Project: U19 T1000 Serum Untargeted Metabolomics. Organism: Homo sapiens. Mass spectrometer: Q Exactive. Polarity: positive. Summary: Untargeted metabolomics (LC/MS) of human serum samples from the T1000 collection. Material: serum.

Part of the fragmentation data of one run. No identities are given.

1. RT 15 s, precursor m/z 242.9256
80.948[22]
82.945[5]
83.061[4]
114.067[4]
129.066[26]
203.053[100]

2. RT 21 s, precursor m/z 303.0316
80.948[21]
82.945[5]
90.977[6]
135.003[61]
143.032[4]
150.014[3]
164.921[6]
176.066[100]
177.070[15]
184.980[14]
191.041[5]
234.982[5]
245.075[4]

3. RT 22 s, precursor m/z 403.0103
76.947[5]
80.948[55]
82.945[22]
132.987[7]
135.003[27]
149.019[15]
164.921[97]
169.986[8]
176.066[100]
184.981[5]
190.096[5]
191.041[12]
213.000[26]
222.880[19]
224.876[11]
226.045[68]
227.049[16]
234.982[39]
236.998[16]
265.098[5]
287.174[6]
346.039[6]

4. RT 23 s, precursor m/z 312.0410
80.948[94]
82.945[8]
135.003[28]
136.007[3]
138.907[7]
156.934[5]
174.945[4]
176.066[100]
177.070[6]
196.866[9]
212.065[7]
276.091[6]
296.074[4]

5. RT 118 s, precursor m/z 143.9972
72.081[4]
84.960[100]
100.112[21]
102.970[15]
114.115[12]
120.024[3]
120.981[4]
121.966[3]
122.020[3]

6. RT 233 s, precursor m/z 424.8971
59.050[5]
68.003[5]
80.948[6]
84.933[5]
90.076[5]
90.977[100]
91.034[5]
115.994[6]
130.113[5]
145.134[5]
201.896[6]
220.935[74]
243.286[6]
288.923[37]

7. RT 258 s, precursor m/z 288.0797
90.977[90]
91.891[3]
105.034[6]
156.039[20]
184.034[6]
193.089[8]
220.935[27]
222.115[9]
223.119[4]
230.055[12]
231.058[4]
247.178[7]
259.081[16]
260.085[7]
288.080[100]

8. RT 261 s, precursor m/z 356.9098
80.948[5]
90.977[100]
91.890[5]
91.892[5]
160.873[4]
220.935[67]
288.922[30]
330.840[4]

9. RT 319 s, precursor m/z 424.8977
80.948[8]
90.977[100]
91.890[9]
91.893[4]
98.984[4]
137.921[4]
146.942[3]
197.166[3]
220.935[65]
270.740[3]
288.922[41]
323.932[4]

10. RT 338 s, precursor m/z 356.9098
90.977[100]
91.891[5]
170.909[3]
220.935[52]
221.939[4]
288.922[25]

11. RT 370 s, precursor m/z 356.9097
80.948[6]
84.087[5]
90.977[100]
96.124[5]
127.864[5]
175.204[6]
196.773[5]
220.935[54]
288.923[29]
304.377[5]

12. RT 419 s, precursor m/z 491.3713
90.977[16]
91.891[13]
99.044[6]
123.080[5]
152.981[6]
184.889[11]
189.984[5]
269.148[8]
331.229[5]
356.783[6]
491.371[100]
